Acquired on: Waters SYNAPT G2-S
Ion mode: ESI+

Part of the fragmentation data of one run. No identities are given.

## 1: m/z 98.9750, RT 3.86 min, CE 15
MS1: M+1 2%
73.286 100
74.744 27
75.049 11
76.119 19
96.629 26

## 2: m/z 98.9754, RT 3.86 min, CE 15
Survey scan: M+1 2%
76.575 27
80.227 100
94.741 28

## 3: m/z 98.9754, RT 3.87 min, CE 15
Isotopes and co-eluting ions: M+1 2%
93.212 100

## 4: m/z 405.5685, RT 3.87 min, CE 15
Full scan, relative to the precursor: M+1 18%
94.068 10
95.049 5
99.055 6
125.069 6
136.062 100
231.813 8
243.122 5
303.137 13
312.046 20
325.207 7

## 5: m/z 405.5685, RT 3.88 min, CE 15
99.055 7
103.026 7
136.061 100
178.070 8
201.074 8
222.050 9
245.839 9
256.085 8
261.130 9
303.137 8

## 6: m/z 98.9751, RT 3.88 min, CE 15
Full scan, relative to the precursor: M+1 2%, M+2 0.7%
61.153 33
94.445 100

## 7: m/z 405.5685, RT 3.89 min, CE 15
69.033 7
88.020 5
134.044 6
136.062 100
137.063 5
176.998 7
201.071 5
202.153 9
261.124 9
330.741 5

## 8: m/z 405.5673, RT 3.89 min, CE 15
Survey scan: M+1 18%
100.988 11
136.062 100
137.065 14
142.086 28
159.058 14
187.081 14
203.182 15
208.829 15
261.127 43
348.031 11

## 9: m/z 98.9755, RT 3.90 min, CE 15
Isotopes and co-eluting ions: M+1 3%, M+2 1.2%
73.892 100
85.027 46
91.030 62

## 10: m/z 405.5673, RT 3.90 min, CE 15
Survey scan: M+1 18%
99.057 11
119.036 25
136.061 100
137.064 13
159.058 11
225.987 12
261.127 9
280.948 8
294.291 7
303.136 19

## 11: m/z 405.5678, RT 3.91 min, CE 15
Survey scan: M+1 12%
98.026 4
119.035 5
136.061 100
264.880 6
281.721 10
299.734 6
303.134 7
312.047 6
330.058 6
362.169 5

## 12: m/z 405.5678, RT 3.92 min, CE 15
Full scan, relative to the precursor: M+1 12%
72.045 22
124.078 9
132.050 19
136.062 100
137.056 9
137.066 12
159.060 27
184.094 8
303.139 15
330.056 8

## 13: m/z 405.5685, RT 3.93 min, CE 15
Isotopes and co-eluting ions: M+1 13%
99.057 13
132.049 10
136.062 100
137.048 6
137.064 13
159.058 21
252.901 6
303.136 17
312.046 6
312.881 7

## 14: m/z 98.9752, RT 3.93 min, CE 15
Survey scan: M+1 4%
83.946 100

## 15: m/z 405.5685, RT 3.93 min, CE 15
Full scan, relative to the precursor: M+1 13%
99.056 7
100.039 6
119.034 7
132.048 14
136.062 100
159.055 7
176.994 6
303.136 8
312.046 5
388.899 7

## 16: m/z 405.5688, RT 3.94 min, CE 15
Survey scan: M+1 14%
88.023 10
99.079 11
103.020 10
136.062 100
141.103 10
159.058 16
218.926 10
249.994 9
303.144 10
312.048 10

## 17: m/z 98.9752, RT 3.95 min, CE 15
97.159 100

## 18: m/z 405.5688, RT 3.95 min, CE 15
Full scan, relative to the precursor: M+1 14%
72.045 6
98.985 6
136.062 100
137.064 14
215.063 11
271.115 14
283.103 7
303.137 17
308.334 12
318.934 7

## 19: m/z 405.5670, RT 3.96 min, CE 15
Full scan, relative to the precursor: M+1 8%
99.054 11
119.035 15
132.044 10
136.062 100
137.062 13
137.066 15
168.896 11
261.127 18
303.137 34
330.058 12

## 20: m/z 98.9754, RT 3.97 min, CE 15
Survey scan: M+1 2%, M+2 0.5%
97.693 100

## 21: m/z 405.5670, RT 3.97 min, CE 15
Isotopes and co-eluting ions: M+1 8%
88.022 9
124.072 7
132.048 7
136.062 100
159.059 10
201.069 5
261.124 8
263.117 8
265.211 9
401.119 6

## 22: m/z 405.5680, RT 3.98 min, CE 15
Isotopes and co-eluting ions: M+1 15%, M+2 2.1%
119.034 6
132.048 6
136.061 100
142.086 4
159.061 5
197.944 6
201.068 5
297.108 5
303.135 15
312.047 5

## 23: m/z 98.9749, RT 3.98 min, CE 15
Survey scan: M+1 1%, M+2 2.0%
78.528 100
84.655 56

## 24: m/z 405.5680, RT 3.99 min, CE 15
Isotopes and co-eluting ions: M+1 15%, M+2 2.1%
103.021 6
136.062 100
137.063 10
142.086 17
174.062 5
192.042 5
201.068 10
261.125 5
264.061 7
303.137 16

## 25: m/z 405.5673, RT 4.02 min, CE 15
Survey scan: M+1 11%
114.039 6
136.062 100
137.067 7
159.058 9
184.097 10
261.127 18
303.135 6
330.056 10

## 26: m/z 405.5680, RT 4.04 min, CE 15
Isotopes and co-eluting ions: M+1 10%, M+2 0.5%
78.946 6
83.971 4
102.997 5
119.034 6
136.061 100
159.056 6
247.107 7
283.739 5
330.058 4
396.802 7

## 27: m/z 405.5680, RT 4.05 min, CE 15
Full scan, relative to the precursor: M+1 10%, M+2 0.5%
72.043 6
88.021 6
97.032 8
119.035 6
136.062 100
137.066 19
142.086 8
261.125 9
303.136 13
312.044 8

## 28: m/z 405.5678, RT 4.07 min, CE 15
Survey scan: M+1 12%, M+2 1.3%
75.031 7
98.984 7
119.034 10
130.088 5
132.049 9
136.062 100
137.064 10
261.125 7
303.135 7
312.050 10

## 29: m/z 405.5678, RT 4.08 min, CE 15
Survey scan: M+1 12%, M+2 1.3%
119.035 5
136.061 100
159.057 6
252.055 6
261.125 10
303.136 10
312.045 5

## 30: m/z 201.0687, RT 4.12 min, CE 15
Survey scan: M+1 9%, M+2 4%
98.976 100

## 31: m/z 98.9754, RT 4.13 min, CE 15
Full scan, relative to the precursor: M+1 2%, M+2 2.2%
58.604 58
83.714 100
93.115 88

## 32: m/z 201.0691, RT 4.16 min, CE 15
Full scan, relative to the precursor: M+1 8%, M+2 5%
71.651 56
76.806 68
98.976 44
99.042 100
100.058 46

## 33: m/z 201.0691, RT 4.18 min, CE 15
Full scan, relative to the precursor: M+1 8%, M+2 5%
174.224 100

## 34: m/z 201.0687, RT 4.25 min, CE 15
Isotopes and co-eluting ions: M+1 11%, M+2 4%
98.976 100

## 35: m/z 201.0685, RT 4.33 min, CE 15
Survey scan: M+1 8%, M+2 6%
172.097 100

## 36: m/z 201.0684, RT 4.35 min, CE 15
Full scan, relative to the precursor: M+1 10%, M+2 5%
122.062 48
145.100 100
170.449 100

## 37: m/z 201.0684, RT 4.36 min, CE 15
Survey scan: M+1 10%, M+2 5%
105.028 63
182.830 59
183.141 100

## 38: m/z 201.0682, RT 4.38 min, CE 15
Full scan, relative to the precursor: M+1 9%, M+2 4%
80.863 51
120.544 62
129.068 57
131.070 100
134.224 32
136.199 100

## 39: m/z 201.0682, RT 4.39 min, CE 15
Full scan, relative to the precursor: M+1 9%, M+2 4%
98.976 100

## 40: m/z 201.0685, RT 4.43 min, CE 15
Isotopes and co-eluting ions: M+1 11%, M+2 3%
98.975 100

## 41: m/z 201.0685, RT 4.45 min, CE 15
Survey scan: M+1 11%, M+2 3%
170.098 66
176.292 100

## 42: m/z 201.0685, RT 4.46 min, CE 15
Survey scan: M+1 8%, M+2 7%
93.561 37
186.886 100

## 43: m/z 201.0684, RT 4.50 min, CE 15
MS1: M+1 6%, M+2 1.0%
102.942 37
103.924 100
138.966 53

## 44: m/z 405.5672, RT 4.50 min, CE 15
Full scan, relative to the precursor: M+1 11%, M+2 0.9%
72.044 7
99.054 9
120.048 6
132.047 4
136.061 100
137.063 8
261.127 6
303.133 11

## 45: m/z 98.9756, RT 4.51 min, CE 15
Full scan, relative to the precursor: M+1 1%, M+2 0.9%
95.177 100

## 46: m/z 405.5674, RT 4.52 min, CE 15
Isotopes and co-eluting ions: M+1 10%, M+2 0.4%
88.022 6
99.055 8
132.047 10
136.061 100
137.066 12
157.110 8
184.098 7
247.147 6
261.125 8
303.133 15

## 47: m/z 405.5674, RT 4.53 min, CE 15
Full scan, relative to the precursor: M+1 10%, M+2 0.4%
103.021 6
119.035 17
125.078 5
136.062 100
142.087 7
159.059 8
232.087 5
261.125 7
303.134 26
312.049 8

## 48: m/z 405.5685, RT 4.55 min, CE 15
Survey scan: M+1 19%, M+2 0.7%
88.020 5
119.035 11
132.047 4
136.062 100
137.062 6
301.060 8
303.134 4
346.278 5
348.287 6
378.134 5

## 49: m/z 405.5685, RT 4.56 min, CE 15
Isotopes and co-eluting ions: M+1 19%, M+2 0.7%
99.054 5
119.036 13
125.070 7
132.048 6
136.061 100
142.087 5
201.066 5
303.139 9
312.049 7
325.075 5

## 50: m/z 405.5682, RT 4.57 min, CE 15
96.084 10
112.076 4
136.061 100
136.931 5
143.090 4
159.058 11
302.131 4
303.133 9
330.061 4
358.153 5

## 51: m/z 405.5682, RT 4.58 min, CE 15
72.044 12
98.983 7
99.055 12
113.058 13
136.061 100
142.086 6
148.059 6
261.125 8
261.132 8
312.049 5

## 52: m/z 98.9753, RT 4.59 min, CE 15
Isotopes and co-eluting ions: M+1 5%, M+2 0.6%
52.895 80
55.044 37
57.942 100
80.926 67

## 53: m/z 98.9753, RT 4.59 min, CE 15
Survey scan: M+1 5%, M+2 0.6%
52.856 100

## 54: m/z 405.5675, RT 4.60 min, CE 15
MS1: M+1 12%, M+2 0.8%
72.033 8
132.047 11
136.062 100
202.864 13
250.753 7
262.134 7
308.664 8
313.774 7
325.293 25
359.412 7

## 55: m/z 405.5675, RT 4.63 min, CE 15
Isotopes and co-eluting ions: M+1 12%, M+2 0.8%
72.045 43
85.065 40
119.035 31
120.035 27
136.061 100
136.065 27
137.056 27
261.125 33
303.134 68
304.135 25

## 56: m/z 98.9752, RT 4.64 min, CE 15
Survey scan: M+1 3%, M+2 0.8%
50.329 100
63.707 40
77.977 32
78.011 43
96.044 93

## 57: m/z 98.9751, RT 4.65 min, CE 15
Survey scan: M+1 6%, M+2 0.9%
65.806 100
70.761 42
86.922 50

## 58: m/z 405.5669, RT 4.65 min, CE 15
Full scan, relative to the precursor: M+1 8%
72.045 18
88.023 22
105.928 12
136.060 100
142.083 10
219.123 10
243.116 10
261.123 13
264.061 11
303.130 14

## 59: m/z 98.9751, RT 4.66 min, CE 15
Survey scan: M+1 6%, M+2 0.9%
92.716 100

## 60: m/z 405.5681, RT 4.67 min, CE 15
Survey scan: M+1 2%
98.984 19
119.036 39
132.048 15
136.062 100
178.074 10
196.193 33
209.910 12
215.115 20
303.133 12
360.111 12

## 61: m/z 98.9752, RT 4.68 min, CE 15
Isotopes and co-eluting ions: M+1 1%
68.802 55
74.454 100

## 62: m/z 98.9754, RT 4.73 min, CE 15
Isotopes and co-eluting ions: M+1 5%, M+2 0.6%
84.114 100

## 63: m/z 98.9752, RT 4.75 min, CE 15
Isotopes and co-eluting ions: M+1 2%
68.343 100

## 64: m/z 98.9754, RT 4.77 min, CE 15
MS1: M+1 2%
57.934 100

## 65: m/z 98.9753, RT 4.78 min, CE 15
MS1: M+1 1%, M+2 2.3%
93.354 100

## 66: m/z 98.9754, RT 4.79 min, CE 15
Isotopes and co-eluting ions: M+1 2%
68.861 100

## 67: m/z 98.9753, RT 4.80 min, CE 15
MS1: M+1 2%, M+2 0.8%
62.008 16
66.936 53
74.050 100

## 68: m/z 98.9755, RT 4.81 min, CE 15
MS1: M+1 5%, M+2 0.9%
58.183 29
66.133 90
67.464 37
73.997 58
93.334 100

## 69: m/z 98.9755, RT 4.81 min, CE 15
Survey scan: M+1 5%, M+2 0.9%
54.016 100
90.809 85

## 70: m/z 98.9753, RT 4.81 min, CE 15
55.623 69
62.402 53
62.865 86
68.569 100
75.277 41
75.445 45

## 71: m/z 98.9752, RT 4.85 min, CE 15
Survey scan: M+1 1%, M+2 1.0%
53.856 98
65.820 61
69.669 37
70.045 68
74.949 47
77.074 100
88.310 33

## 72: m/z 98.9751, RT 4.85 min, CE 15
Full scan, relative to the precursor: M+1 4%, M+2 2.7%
50.056 69
55.506 20
61.277 20
66.618 100
68.222 38
70.639 28
88.111 46
88.330 16

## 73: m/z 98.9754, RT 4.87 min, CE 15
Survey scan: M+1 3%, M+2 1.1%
54.230 66
69.618 63
77.758 47
78.824 46
82.313 28
96.543 100

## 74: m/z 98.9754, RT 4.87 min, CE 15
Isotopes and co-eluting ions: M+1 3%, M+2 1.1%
50.949 49
52.614 100
79.975 67
86.315 79

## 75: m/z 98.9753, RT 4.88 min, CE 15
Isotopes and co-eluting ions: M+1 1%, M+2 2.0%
68.127 100
70.286 38
73.571 25
91.409 31
95.031 34
95.673 27

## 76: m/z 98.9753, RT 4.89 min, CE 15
51.241 65
56.673 59
62.891 91
64.745 74
71.251 100
95.598 74

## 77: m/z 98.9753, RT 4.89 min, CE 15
97.967 100

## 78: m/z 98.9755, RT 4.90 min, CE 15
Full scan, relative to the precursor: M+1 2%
52.040 47
57.032 22
63.710 20
68.294 54
69.990 100
73.418 27
82.139 44
85.862 56

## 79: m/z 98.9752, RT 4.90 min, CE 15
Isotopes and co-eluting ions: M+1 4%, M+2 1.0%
53.331 63
56.981 20
70.327 35
75.498 59
76.036 46
82.229 25
84.211 100
88.193 31
89.376 32
94.909 29

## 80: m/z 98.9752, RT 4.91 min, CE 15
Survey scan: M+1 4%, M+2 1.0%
97.689 100

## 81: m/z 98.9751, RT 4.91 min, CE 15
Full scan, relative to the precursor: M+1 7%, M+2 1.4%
56.373 20
58.143 54
61.440 23
61.582 100
68.738 78
85.535 19
86.736 38

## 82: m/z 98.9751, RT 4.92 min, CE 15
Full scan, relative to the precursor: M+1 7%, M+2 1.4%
59.660 100

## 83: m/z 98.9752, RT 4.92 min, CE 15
57.985 32
58.560 13
69.811 24
96.426 100

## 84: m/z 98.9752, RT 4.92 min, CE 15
90.561 100

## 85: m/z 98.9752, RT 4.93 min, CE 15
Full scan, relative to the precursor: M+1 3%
50.675 43
51.084 31
53.390 42
61.344 48
64.498 65
68.893 55
82.716 24
85.101 37
93.034 100

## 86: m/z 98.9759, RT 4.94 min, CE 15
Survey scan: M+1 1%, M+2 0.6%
64.528 100
67.287 53
78.688 45

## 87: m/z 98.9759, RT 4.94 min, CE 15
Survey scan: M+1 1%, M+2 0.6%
81.461 100

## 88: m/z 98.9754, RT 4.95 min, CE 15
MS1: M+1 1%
50.383 53
50.535 100
84.649 29

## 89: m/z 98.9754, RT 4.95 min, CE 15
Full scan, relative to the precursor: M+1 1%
90.160 100

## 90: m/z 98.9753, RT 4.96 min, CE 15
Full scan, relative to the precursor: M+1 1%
58.419 71
62.619 49
69.191 41
69.215 81
69.474 36
72.467 100
82.752 19

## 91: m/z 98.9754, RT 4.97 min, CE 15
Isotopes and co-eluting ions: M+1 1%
51.590 38
59.948 22
73.060 46
74.468 100
74.938 24
95.652 32

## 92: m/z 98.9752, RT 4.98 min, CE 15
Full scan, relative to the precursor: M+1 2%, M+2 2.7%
84.353 46
88.576 100
93.418 54

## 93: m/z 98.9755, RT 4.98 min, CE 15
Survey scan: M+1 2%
52.537 98
62.797 83
78.849 100
81.937 41
84.051 37
93.604 78
93.705 30

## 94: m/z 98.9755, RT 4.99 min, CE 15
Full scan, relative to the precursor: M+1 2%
82.065 100

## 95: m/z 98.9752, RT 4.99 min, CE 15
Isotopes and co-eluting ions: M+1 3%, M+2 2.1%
53.542 57
65.923 22
74.960 46
83.103 100

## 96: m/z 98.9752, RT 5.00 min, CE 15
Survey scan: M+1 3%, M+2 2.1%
51.892 21
83.690 100
88.172 31
90.218 25

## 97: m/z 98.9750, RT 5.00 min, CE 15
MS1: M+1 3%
58.590 26
66.457 40
67.382 55
80.436 100
97.251 65

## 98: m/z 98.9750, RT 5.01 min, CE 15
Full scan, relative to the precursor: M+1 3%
57.889 100

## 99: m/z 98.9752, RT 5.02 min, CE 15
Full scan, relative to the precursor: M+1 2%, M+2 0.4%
52.522 21
55.259 52
59.882 17
89.276 100
89.672 26
94.507 27

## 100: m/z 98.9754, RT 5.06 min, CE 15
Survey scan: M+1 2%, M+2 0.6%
62.798 34
63.220 21
68.616 35
79.636 70
82.514 34
93.977 51
94.501 42
95.055 100

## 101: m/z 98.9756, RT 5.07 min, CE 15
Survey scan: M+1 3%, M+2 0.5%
60.236 37
66.159 90
72.253 51
73.541 100
79.095 76

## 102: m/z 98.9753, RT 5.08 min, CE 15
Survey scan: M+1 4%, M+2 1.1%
54.385 36
54.395 55
80.741 100
80.866 45
84.401 64

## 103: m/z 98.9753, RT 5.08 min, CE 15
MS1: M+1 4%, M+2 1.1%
76.091 100

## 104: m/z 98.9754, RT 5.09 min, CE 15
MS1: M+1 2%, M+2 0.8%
92.543 100

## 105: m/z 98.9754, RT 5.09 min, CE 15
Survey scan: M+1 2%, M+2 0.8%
51.959 100

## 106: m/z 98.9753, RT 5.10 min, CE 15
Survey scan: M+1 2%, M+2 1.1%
63.104 97
77.880 59
79.531 59
87.708 100

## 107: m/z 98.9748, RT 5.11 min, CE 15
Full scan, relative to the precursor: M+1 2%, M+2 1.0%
51.748 50
52.417 78
65.019 38
71.459 64
87.610 100

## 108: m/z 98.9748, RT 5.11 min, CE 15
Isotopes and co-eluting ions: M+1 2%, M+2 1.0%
71.689 100

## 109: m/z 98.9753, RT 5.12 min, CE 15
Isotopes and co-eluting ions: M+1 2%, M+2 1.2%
51.406 81
52.989 81
65.416 72
74.348 100

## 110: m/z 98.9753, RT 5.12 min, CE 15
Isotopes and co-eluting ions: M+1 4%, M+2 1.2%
62.728 100
71.699 30
86.504 46

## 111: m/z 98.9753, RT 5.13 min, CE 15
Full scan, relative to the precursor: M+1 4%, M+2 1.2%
70.916 100
90.444 92

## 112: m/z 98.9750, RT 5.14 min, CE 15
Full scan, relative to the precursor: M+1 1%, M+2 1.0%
58.233 11
59.070 16
59.300 28
60.685 100
78.642 33
81.336 19
94.975 39
96.986 14

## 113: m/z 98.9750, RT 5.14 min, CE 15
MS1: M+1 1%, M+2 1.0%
75.335 46
78.348 100

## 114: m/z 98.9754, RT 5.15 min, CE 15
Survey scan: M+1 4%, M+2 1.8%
59.778 76
68.833 100
91.423 42

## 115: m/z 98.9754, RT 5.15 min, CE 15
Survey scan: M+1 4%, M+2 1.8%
83.668 100

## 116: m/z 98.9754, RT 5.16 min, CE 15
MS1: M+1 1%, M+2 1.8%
61.197 17
65.828 39
80.376 19
83.722 35
89.224 100
92.674 17

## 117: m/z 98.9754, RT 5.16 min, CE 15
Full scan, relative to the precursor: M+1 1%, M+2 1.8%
95.149 100

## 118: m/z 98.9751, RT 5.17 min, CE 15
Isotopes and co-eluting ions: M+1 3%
50.589 100
54.044 55
67.454 25
76.429 32
78.769 23
83.203 94
85.354 31
86.868 80
